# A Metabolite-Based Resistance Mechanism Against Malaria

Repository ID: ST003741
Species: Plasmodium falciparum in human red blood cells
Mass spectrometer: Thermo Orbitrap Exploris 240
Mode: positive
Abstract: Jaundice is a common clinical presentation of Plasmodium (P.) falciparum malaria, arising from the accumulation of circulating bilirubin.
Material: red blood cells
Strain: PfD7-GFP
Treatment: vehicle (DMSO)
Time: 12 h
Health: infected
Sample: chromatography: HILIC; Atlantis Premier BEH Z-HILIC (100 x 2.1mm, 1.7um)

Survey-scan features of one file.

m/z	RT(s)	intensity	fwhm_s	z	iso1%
888.3501	899	1.7e5	8	-	-
839.7767	899	1.5e5	5	-	-
839.6091	899	1.3e5	28	-	-
890.1167	899	1.3e5	13	-	-
799.9981	899	1.2e5	17	-	-
892.4107	899	1.2e5	23	-	-
756.3993	899	7.7e4	11	-	-
395.1223	900	1.8e5	6	-	-
890.0573	900	1.6e5	18	-	-
74.0599	900	1.4e5	223	-	-
886.4671	900	1.0e5	18	-	-
846.6074	900	1.0e5	19	-	-
887.3484	900	9.3e4	6	-	-
889.2906	900	8.6e4	6	-	-
897.8780	900	7.0e4	7	-	-
887.0552	900	6.9e4	8	-	-
802.2076	900	6.5e4	6	-	-
98.9810	900	6.2e4	10	-	-
757.5514	901	3.5e5	9	-	-
798.0528	901	2.4e5	7	-	-
888.4079	901	1.4e5	8	-	-
802.3126	901	1.4e5	10	-	-
893.5291	901	1.3e5	21	-	-
845.8287	901	1.2e5	12	-	-
714.8088	901	1.1e5	25	-	-
756.6512	901	1.0e5	7	-	-
844.1096	901	1.0e5	16	-	-
846.5518	901	9.7e4	10	2	104
759.1004	901	9.5e4	21	-	-
836.3858	901	8.9e4	6	-	-
850.1143	901	8.6e4	11	-	-
714.7252	901	7.7e4	10	-	-
779.2438	901	6.9e4	12	-	-
688.5469	902	1.8e5	18	-	-
797.9471	902	1.6e5	15	-	-
891.4690	902	1.4e5	6	-	-
839.3320	902	1.4e5	20	-	-
846.7197	902	1.3e5	16	-	-
892.7044	902	1.1e5	11	-	-
885.6866	902	1.1e5	19	-	-
846.4952	902	1.1e5	16	-	-
797.6326	902	9.9e4	5	1	76
805.8961	902	9.5e4	6	-	-
895.3459	902	9.4e4	6	-	-
760.0470	902	8.1e4	8	-	-
887.5244	902	8.0e4	11	-	-
795.6833	902	7.7e4	7	-	-
795.5780	902	7.5e4	8	-	-
802.2595	902	7.1e4	11	-	-
885.4085	902	5.8e4	8	3	165
125.0707	902	5.6e4	31	-	-
893.9367	903	2.0e5	6	-	-
844.8861	903	1.7e5	15	-	-
756.4991	903	1.5e5	12	-	-
838.3313	903	1.2e5	7	-	-
759.0482	903	9.3e4	7	-	-
892.9971	904	2.5e5	6	-	-
759.7019	904	1.6e5	19	-	-
842.0547	904	1.5e5	14	-	-
795.0517	904	1.1e5	7	-	-
849.1657	904	8.0e4	10	-	-
896.9950	904	6.1e4	6	-	-
839.4993	905	1.6e5	9	-	-
887.2903	905	1.5e5	17	-	-
793.9465	905	1.1e5	10	-	-
347.2283	905	1.1e5	11	-	-
794.5774	905	1.1e5	11	-	-
887.4681	905	8.8e4	13	-	-
167.0125	906	4.1e5	215	-	-
114.0660	906	3.3e5	367	-	-
74.0971	906	1.6e5	6	-	-
846.9417	906	1.4e5	17	-	-
838.4425	906	1.3e5	16	-	-
798.5265	906	1.3e5	11	-	-
885.5220	906	1.2e5	17	-	-
843.1641	906	1.0e5	7	-	-
887.3518	906	1.0e5	6	-	-
892.9386	906	1.7e5	5	-	-
839.3879	906	1.3e5	32	-	-
798.0002	906	1.2e5	25	-	-
890.2922	906	1.0e5	23	-	-
793.8927	906	9.8e4	21	-	-
887.1134	906	9.3e4	22	-	-
802.5242	906	8.9e4	20	-	-
795.3150	906	6.8e4	6	-	-
721.3353	907	3.3e5	8	-	-
839.4428	907	1.4e5	30	-	-
794.5237	907	1.0e5	15	-	-
837.2201	907	8.0e4	20	2	109
882.3511	907	6.9e4	5	-	-
891.5266	908	1.9e5	21	-	-
838.6092	908	1.6e5	13	-	-
795.3672	908	1.3e5	18	-	-
889.4679	908	1.2e5	15	-	-
805.7933	908	6.3e4	6	-	-
319.0717	909	3.0e5	37	-	-
800.2082	909	2.0e5	19	-	-
723.4308	909	1.7e5	18	-	-
800.1552	909	1.5e5	10	-	-
844.8308	909	1.3e5	34	-	-
891.5870	909	1.3e5	22	-	-
210.1096	909	1.2e5	66	-	-
793.1009	909	1.2e5	9	-	-
90.0911	909	1.1e5	358	-	-
838.4972	909	1.1e5	22	-	-
882.5210	909	8.2e4	9	-	-
166.0859	909	6.4e4	14	-	-
721.3828	910	2.8e5	26	-	-
759.1504	910	2.1e5	10	-	-
888.0565	910	1.7e5	31	-	-
723.1443	910	1.4e5	14	-	-
888.8800	910	1.1e5	30	-	-
800.4193	910	9.8e4	14	1	70
794.1555	910	8.6e4	8	-	-
800.8414	910	8.1e4	7	-	-
799.8408	910	7.9e4	6	-	-
838.7753	911	2.2e5	18	-	-
794.0499	911	1.8e5	29	-	-
758.4998	911	1.5e5	21	-	-
688.6383	911	1.1e5	9	-	-
756.3999	911	1.1e5	7	-	-
688.5929	911	1.0e5	7	-	-
802.1556	911	9.4e4	7	-	-
857.0680	911	8.8e4	13	-	-
755.0981	911	6.9e4	8	-	-
341.0536	911	6.7e4	11	-	-
128.0703	911	6.4e4	16	-	-
796.4736	912	2.1e5	7	-	-
802.2614	912	1.5e5	9	-	-
850.3919	912	1.3e5	17	-	-
886.4069	912	1.2e5	9	-	-
758.4490	912	1.1e5	10	-	-
845.9412	912	1.1e5	6	2	76
894.5838	912	1.0e5	12	-	-
889.1743	912	8.0e4	8	-	-
88.5562	912	7.2e4	8	-	-
723.2872	913	2.8e5	19	-	-
798.9458	913	1.3e5	6	-	-
887.3487	913	1.3e5	7	-	-
756.2996	913	1.2e5	6	-	-
755.0491	913	1.2e5	8	-	-
896.7020	913	1.2e5	11	-	-
795.5244	913	1.1e5	18	-	-
795.6323	913	9.1e4	9	-	-
805.4755	913	7.7e4	10	-	-
760.3478	913	6.1e4	10	-	-
846.8859	914	1.7e5	11	-	-
890.1171	914	1.5e5	17	-	-
839.0537	914	1.2e5	22	2	152
723.4783	914	1.1e5	9	-	-
756.3500	914	1.0e5	7	-	-
799.7388	914	8.9e4	6	-	-
758.1496	914	8.6e4	6	-	-
794.8937	915	2.8e5	6	1	28
888.8219	915	1.9e5	6	-	-
798.6845	915	1.2e5	11	-	-
837.2759	915	1.2e5	20	-	-
837.0542	915	1.2e5	5	3	89
892.5268	915	9.6e4	10	-	-
895.5244	915	7.5e4	6	-	-
794.6834	916	1.4e5	20	-	-
838.3864	916	1.2e5	7	-	-
850.5040	916	1.2e5	30	-	-
723.3835	917	1.9e5	6	-	-
839.7201	917	1.9e5	20	-	-
799.9971	917	1.8e5	15	-	-
896.5839	917	1.6e5	39	-	-
888.9975	917	1.6e5	8	-	-
794.9469	917	1.6e5	24	-	-
798.0528	917	1.3e5	19	-	-
793.1572	917	1.1e5	8	-	-
846.7172	917	1.1e5	4	-	-
798.7886	917	1.1e5	14	-	-
798.7373	917	1.0e5	6	-	-
839.2211	917	9.0e4	17	-	-
368.2192	917	6.9e4	41	-	-
405.0087	918	3.3e5	9	-	-
805.6340	918	2.0e5	7	-	-
589.0432	918	1.9e5	9	-	-
896.7603	918	1.7e5	10	-	-
846.9422	918	1.4e5	6	-	-
802.2089	918	1.3e5	7	-	-
894.4091	918	1.1e5	6	-	-
758.2495	918	1.1e5	10	-	-
837.1637	918	1.0e5	16	-	-
848.8840	918	9.7e4	6	-	-
842.4433	918	2.3e5	16	-	-
795.4726	918	2.0e5	8	-	-
293.1891	918	2.0e5	8	-	-
888.2923	918	1.9e5	18	-	-
794.1024	918	1.7e5	29	1	55
837.9409	918	1.6e5	17	-	-
889.5868	918	1.5e5	16	-	-
793.8394	918	1.4e5	9	-	-
422.0353	918	1.3e5	7	-	-
845.8302	918	9.0e4	6	-	-
800.5777	918	8.6e4	10	-	-
848.7728	918	8.4e4	15	-	-
889.4091	918	6.6e4	6	-	-
895.3486	918	6.6e4	7	-	-
